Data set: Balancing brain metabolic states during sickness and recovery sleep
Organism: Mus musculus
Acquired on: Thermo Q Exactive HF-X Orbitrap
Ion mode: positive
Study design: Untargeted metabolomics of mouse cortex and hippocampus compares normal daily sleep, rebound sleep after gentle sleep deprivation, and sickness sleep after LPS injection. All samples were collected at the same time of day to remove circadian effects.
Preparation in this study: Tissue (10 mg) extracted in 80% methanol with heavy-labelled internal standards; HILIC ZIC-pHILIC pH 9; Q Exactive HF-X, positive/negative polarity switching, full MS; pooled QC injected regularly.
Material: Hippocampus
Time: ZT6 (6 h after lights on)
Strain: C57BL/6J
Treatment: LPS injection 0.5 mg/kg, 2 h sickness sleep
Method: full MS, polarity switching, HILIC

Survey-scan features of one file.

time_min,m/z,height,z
8.36,304.0833,5.1e5,-
8.36,331.1530,3.1e5,-
8.36,358.1968,2.6e5,-
8.38,148.0039,1.9e6,-
8.38,296.0973,1.5e6,-
8.38,194.0660,1.2e6,-
8.38,95.0127,8.0e5,-
8.38,84.0444,7.1e5,-
8.38,203.1390,4.1e5,-
8.38,127.0801,3.7e5,-
8.38,301.9855,3.6e5,-
8.40,107.0654,5.0e6,-
8.40,122.0811,4.6e6,-
8.40,104.1069,2.2e6,-
8.40,124.0727,2.0e6,-
8.40,245.0800,2.0e6,-
8.40,212.1010,1.4e6,-
8.40,212.0708,1.1e6,-
8.40,773.0763,9.6e5,-
8.40,495.1089,6.6e5,-
8.40,523.0475,5.8e5,-
8.40,398.0330,5.6e5,-
8.40,129.0182,5.1e5,-
8.40,124.0790,3.8e5,-
8.40,301.1077,3.7e5,-
8.40,212.1045,3.7e5,-
8.41,276.1915,6.2e5,-
8.41,215.0942,6.0e5,-
8.41,620.1239,5.5e5,-
8.41,327.0077,5.5e5,-
8.41,141.0182,5.3e5,-
8.41,250.0904,4.8e5,-
8.41,552.0827,4.8e5,-
8.41,247.1287,4.1e5,-
8.43,126.0321,1.8e6,-
8.43,126.0100,1.3e6,-
8.43,810.1317,4.1e5,-
8.43,174.0866,3.6e5,-
8.43,95.0855,3.6e5,-
8.43,265.0723,3.4e5,-
8.43,119.0855,3.1e5,-
8.45,170.0576,4.6e6,-
8.45,241.1293,2.7e6,1
8.45,212.0693,9.1e5,-
8.45,212.1187,7.4e5,-
8.45,205.1182,4.3e5,-
8.45,563.5732,3.7e5,-
8.45,116.1433,3.5e5,-
8.47,259.1067,1.9e6,-
8.47,442.1276,1.3e6,-
8.47,118.1226,8.7e5,-
8.47,626.5807,5.6e5,-
8.47,89.0597,4.8e5,-
8.49,191.1026,4.0e6,-
8.49,135.1015,2.9e6,-
8.49,814.6006,1.0e6,-
8.49,199.1692,7.2e5,-
8.49,939.6163,6.0e5,-
8.49,698.0993,5.4e5,-
8.49,125.6116,4.8e5,-
8.49,79.0212,4.4e5,-
8.49,690.0870,3.3e5,-
8.49,195.1228,3.1e5,-
8.51,124.9998,4.0e6,1
8.51,98.9841,2.1e6,-
8.51,627.0810,1.4e6,-
8.51,813.6010,8.7e5,-
8.51,111.1168,5.9e5,-
8.53,751.0944,1.9e6,-
8.53,174.0873,1.7e6,-
8.53,252.0361,1.0e6,-
8.54,108.0113,3.6e6,-
8.54,876.1088,2.4e6,1
8.54,518.0922,1.3e6,-
8.54,688.5872,1.3e6,-
8.54,378.0468,1.2e6,-
8.54,628.0754,1.2e6,-
8.54,166.0623,9.1e5,-
8.54,697.1002,8.5e5,-
8.56,283.1095,3.4e6,-
8.56,98.9842,2.3e6,-
8.56,393.0773,1.9e6,-
8.56,233.1130,1.1e6,-
8.56,938.6160,6.7e5,-
8.56,329.0047,6.3e5,-
8.56,885.6205,6.1e5,-
8.56,251.0687,5.7e5,-
8.56,80.9636,5.5e5,-
8.58,361.0870,4.6e6,-
8.58,261.6045,3.2e6,-
8.58,515.2125,3.0e6,-
8.58,127.0190,2.6e6,-
8.58,86.0964,1.9e6,-
8.58,768.1208,1.2e6,-
8.58,126.0477,1.1e6,-
8.58,126.0144,9.6e5,-
8.58,469.1972,9.5e5,-
8.58,633.1532,7.9e5,-
8.58,440.0608,7.3e5,-
8.58,634.5925,5.6e5,-
8.60,259.3198,2.3e6,-
8.60,256.9083,2.2e6,-
8.60,145.0442,1.7e6,-
8.60,240.0993,1.3e6,-
8.60,126.4344,5.5e5,-
8.62,336.0869,3.8e6,-
8.62,258.0850,3.6e6,-
8.62,126.0299,9.7e5,-
8.66,131.6354,3.2e6,-
8.67,230.0956,4.8e6,-
8.67,343.1641,3.4e6,-
8.69,215.0695,3.3e6,-
8.71,94.0621,2.3e6,-
8.73,115.0695,1.3e6,-
8.73,87.0168,1.2e6,-
8.75,264.1430,3.3e6,-
8.75,87.0787,3.2e6,-
8.75,72.0552,2.4e6,-
8.75,132.5204,2.3e6,-
8.75,65.7853,1.7e6,-
8.75,87.0161,1.5e6,-
8.75,238.9616,1.1e6,-
8.77,65.7858,1.4e6,-
8.77,348.1219,1.1e6,-
8.79,349.0667,2.6e6,-
8.79,666.1312,1.7e6,-
8.82,695.1325,3.9e6,-
8.84,115.0502,3.1e6,-
8.84,102.0911,6.3e5,-
8.86,261.1441,3.0e6,-
8.86,655.1533,1.6e6,-
8.88,110.0270,2.6e6,-
8.88,255.1448,2.1e6,-
8.88,112.9997,1.7e6,-
8.90,83.0603,5.1e6,-
8.90,120.0655,2.0e6,-
8.90,308.0482,2.0e6,-
8.90,519.1784,1.6e6,-
8.90,76.0211,4.4e5,-
8.92,233.0589,4.6e6,-
8.92,189.1233,2.8e6,-
8.92,100.0215,1.8e6,-
8.92,290.0802,1.4e6,-
8.92,142.0321,1.2e6,-
8.93,147.0612,5.1e6,-
8.93,213.0983,4.3e6,-
8.93,77.0213,4.1e6,-
8.93,77.0220,3.0e6,-
8.93,309.0887,3.0e6,-
8.93,83.1391,5.2e5,-
8.93,115.0946,4.1e5,-
8.95,291.0641,2.2e6,-
8.95,524.0573,1.6e6,-
8.95,245.0588,1.2e6,-
8.95,73.7891,9.7e5,-
8.95,73.7898,6.4e5,-
8.97,542.0679,5.0e6,1
8.97,162.0219,2.2e6,-
8.97,428.0364,1.7e6,-
8.97,84.0503,1.4e6,-
8.97,202.1800,4.0e5,-
8.99,130.0227,1.1e6,-
8.99,170.0923,9.7e5,-
8.99,346.0463,7.0e5,-
9.01,130.0544,2.2e6,-
9.01,147.5964,1.7e6,-
9.01,454.1596,1.2e6,-
9.01,112.0393,8.0e5,-
9.01,130.4823,7.0e5,-
9.01,129.6196,6.7e5,-
9.01,75.0310,4.0e5,-
9.03,358.1638,1.3e6,-
9.03,166.0975,6.4e5,-
9.03,85.0414,6.4e5,-
9.05,147.0655,3.9e6,-
9.05,330.0725,3.8e6,-
9.05,147.0708,3.8e6,-
9.05,131.0469,3.2e6,-
9.05,147.0848,3.1e6,-
9.06,169.0583,2.1e6,-
9.06,131.0338,1.4e6,-
9.06,172.0604,1.1e6,-
9.06,108.0807,5.0e5,-
9.08,425.0439,1.3e6,-
9.08,82.0650,1.3e6,-
9.08,105.0672,1.2e6,-
9.08,89.0548,5.0e5,-
9.10,130.0370,2.7e6,-
9.10,365.1050,2.1e6,-
9.10,85.0284,2.0e6,-
9.10,136.0636,8.8e5,-
9.10,212.1200,5.2e5,-
9.12,490.1760,3.7e6,1
9.12,360.1494,3.4e6,-
9.12,170.0423,1.5e6,-
9.12,190.1185,1.4e6,-
9.14,80.0494,3.9e6,-
9.14,82.0651,2.2e6,-
9.14,367.1495,1.5e6,-
9.14,295.1133,1.3e6,-
9.14,251.1235,9.0e5,-
9.16,128.0705,2.4e6,-
9.16,68.0495,2.2e6,-
9.16,207.1338,9.5e5,-
9.16,446.1863,8.4e5,-
9.16,256.0925,6.7e5,-
9.16,141.0910,2.7e5,-
9.18,315.1580,2.9e6,1
9.18,768.1216,1.0e6,-
9.18,103.7626,6.8e5,-
9.18,130.0863,3.5e5,-
9.19,194.0845,4.8e6,-
9.19,184.0679,4.6e6,-
9.19,184.0523,3.4e6,-
9.19,184.0654,1.2e6,-
9.19,104.3798,7.3e5,-
9.19,222.0289,6.4e5,-
9.19,491.1560,6.3e5,-
9.19,212.0888,5.4e5,-
9.19,94.0651,4.6e5,-
9.19,109.1012,4.4e5,-
9.21,326.0216,3.1e6,-
9.23,124.9998,4.7e6,-
9.23,206.0552,1.9e6,-
9.23,183.3493,6.6e5,-
9.23,156.1382,4.1e5,-
9.25,106.0498,5.2e6,-
9.25,427.1055,9.9e5,-
9.25,156.0420,7.7e5,-
9.25,194.1175,5.9e5,-
9.25,90.0913,4.2e5,-
9.27,395.1606,1.2e6,-
9.27,184.8013,7.7e5,-
9.27,470.1430,7.4e5,-
9.27,123.1168,6.5e5,-
9.29,184.0926,4.3e6,-
9.29,279.1184,3.7e6,-
9.29,176.0731,3.4e6,1
9.29,86.0964,2.4e6,-
9.29,423.0741,1.6e6,-
9.29,134.0566,1.5e6,-
9.29,158.0606,1.0e6,-
9.29,265.1028,7.3e5,-
9.29,171.1378,3.7e5,-
9.31,399.1287,2.8e6,-
9.31,176.0677,1.3e6,-
9.31,176.0696,8.8e5,-
9.31,98.0600,7.9e5,-
9.31,184.0286,7.4e5,-
9.31,323.1080,7.3e5,-
9.31,265.1768,4.6e5,-
9.31,238.9723,3.6e5,-
9.32,144.0655,3.5e6,-
9.32,70.0287,2.8e6,-
9.32,455.0642,2.0e6,-
9.32,89.0426,1.9e6,-
9.32,138.0581,1.7e6,-
9.32,193.0819,1.2e6,-
9.32,345.1053,9.5e5,-
9.32,175.0715,7.9e5,-
9.32,134.0524,6.9e5,-
9.32,120.0655,6.4e5,-
9.32,111.0552,6.0e5,-
9.32,453.1005,5.8e5,-
9.32,407.1142,4.9e5,-
9.32,134.0163,4.7e5,-
9.32,99.0076,4.4e5,-
9.32,304.2872,3.6e5,-
9.34,98.0236,4.2e6,-
9.34,251.0871,4.1e6,1
9.34,177.0527,3.1e6,-
9.34,198.0523,2.6e6,-
9.34,184.0949,2.5e6,-
9.34,351.1029,2.4e6,-
9.34,439.1042,1.3e6,-
9.34,373.0849,1.2e6,-
9.34,320.0364,1.1e6,-
9.34,134.0493,8.8e5,-
9.34,242.0593,8.2e5,-
9.34,176.7365,7.2e5,-
9.34,127.1117,6.7e5,-
9.34,175.3782,6.5e5,-
9.34,488.3940,6.3e5,-
9.34,88.0326,5.2e5,-
9.34,159.0417,5.1e5,-
9.34,183.3493,4.6e5,-
9.34,217.0816,4.1e5,-
9.34,429.0885,4.1e5,-
9.34,91.0494,3.8e5,-
9.36,171.1128,5.1e6,-
9.36,238.0449,3.5e6,-
9.36,214.0111,2.1e6,-
9.36,83.0603,2.0e6,-
9.36,158.0488,1.2e6,-
9.36,516.4254,7.7e5,-
9.36,646.1740,7.7e5,-
9.36,92.0464,7.0e5,-
9.36,254.0187,6.8e5,-
9.36,157.0608,6.8e5,-
9.36,149.1173,4.8e5,-
9.36,391.2837,4.8e5,-
9.36,384.0076,3.9e5,-
9.36,249.1847,3.5e5,-
9.36,168.0689,3.3e5,-
9.38,210.0873,1.9e6,-
9.38,158.0408,1.1e6,-
9.38,228.1107,7.5e5,-
9.38,314.1028,7.0e5,-
9.38,275.0524,6.2e5,-
9.38,179.0629,6.1e5,-
9.38,340.0275,5.5e5,-
9.38,294.0402,5.4e5,-
9.38,195.1227,4.6e5,-
9.38,263.0538,4.5e5,-
9.40,110.0712,4.5e6,-
9.40,79.0430,8.0e5,-
9.40,181.1084,7.3e5,-
9.40,176.0654,6.3e5,-
9.40,309.1289,4.9e5,-
9.40,263.0499,4.2e5,-
9.42,134.0483,1.6e6,-
9.42,150.0761,6.3e5,-
9.42,252.1077,5.4e5,-
9.42,134.0362,5.3e5,-
9.42,310.0084,3.4e5,-
9.44,168.0437,8.6e5,-
9.44,325.1059,5.0e5,-
9.44,327.2526,4.7e5,-
9.44,396.0624,4.4e5,-
9.44,198.9531,4.1e5,-
9.44,180.1594,4.0e5,-
9.44,233.0589,2.7e5,-
9.45,184.0920,1.3e6,-
9.45,164.0846,7.5e5,-
9.45,212.0891,6.1e5,-
9.45,364.0723,3.0e5,-
9.47,306.0582,3.8e6,1
9.47,122.0811,3.0e6,-
9.47,384.1145,2.8e6,1
9.47,190.1073,1.5e6,-
9.47,164.0917,1.3e6,-
9.47,249.0632,1.2e6,-
9.47,252.0725,3.7e5,-
9.47,119.0581,2.9e5,-
9.47,116.1433,2.8e5,-
9.47,476.1607,2.7e5,-
9.49,159.0764,3.9e6,-
9.49,195.0029,2.4e6,-
9.49,278.0633,1.4e6,-
9.49,248.0528,7.0e5,-
9.49,335.0633,6.8e5,-
9.49,482.1976,5.6e5,-
9.49,458.0801,5.4e5,-
9.49,271.1034,4.7e5,-
9.49,367.0163,3.6e5,-
9.49,210.9767,3.4e5,-
9.49,167.1067,2.4e5,-
9.51,140.0107,2.9e6,-
9.51,345.0343,2.4e6,-
9.51,190.0474,1.9e6,-
9.51,250.9980,1.4e6,-
9.51,184.0943,1.1e6,-
9.51,302.0632,9.9e5,-
9.51,177.0546,9.6e5,-
9.51,284.0526,7.5e5,-
9.51,176.9615,6.9e5,-
9.51,353.0201,6.3e5,-
9.51,405.0008,5.2e5,-
9.51,356.0866,5.2e5,-
9.51,348.9844,4.7e5,-
9.51,519.0382,4.3e5,-
9.51,131.1179,3.4e5,-
9.51,464.1430,3.2e5,-
9.51,416.0530,2.8e5,-
9.51,430.0854,2.7e5,-
9.51,272.9800,2.6e5,-
9.53,231.0975,2.2e6,-
9.53,497.0562,2.0e6,1
9.53,125.0709,1.9e6,-
9.53,212.1211,4.1e5,-
9.53,258.9839,3.1e5,-
9.53,179.0485,2.7e5,-
9.55,264.0393,4.8e5,-
9.55,114.0550,4.2e5,-
9.55,263.0870,3.6e5,-
9.55,549.0803,2.7e5,-
9.55,115.0695,2.6e5,-
9.55,362.9985,2.6e5,-
9.55,264.0472,2.6e5,-
9.55,403.0199,2.5e5,-
9.57,194.0845,5.5e6,-
9.57,245.0608,4.8e6,2
9.57,97.0284,2.8e6,1
9.57,649.0783,1.4e6,1
9.57,347.0247,1.3e6,-
9.57,205.0818,1.1e6,-
9.57,378.0708,8.9e5,-
9.57,106.0862,6.0e5,-
9.57,213.0948,5.7e5,-
9.57,544.4566,4.0e5,1
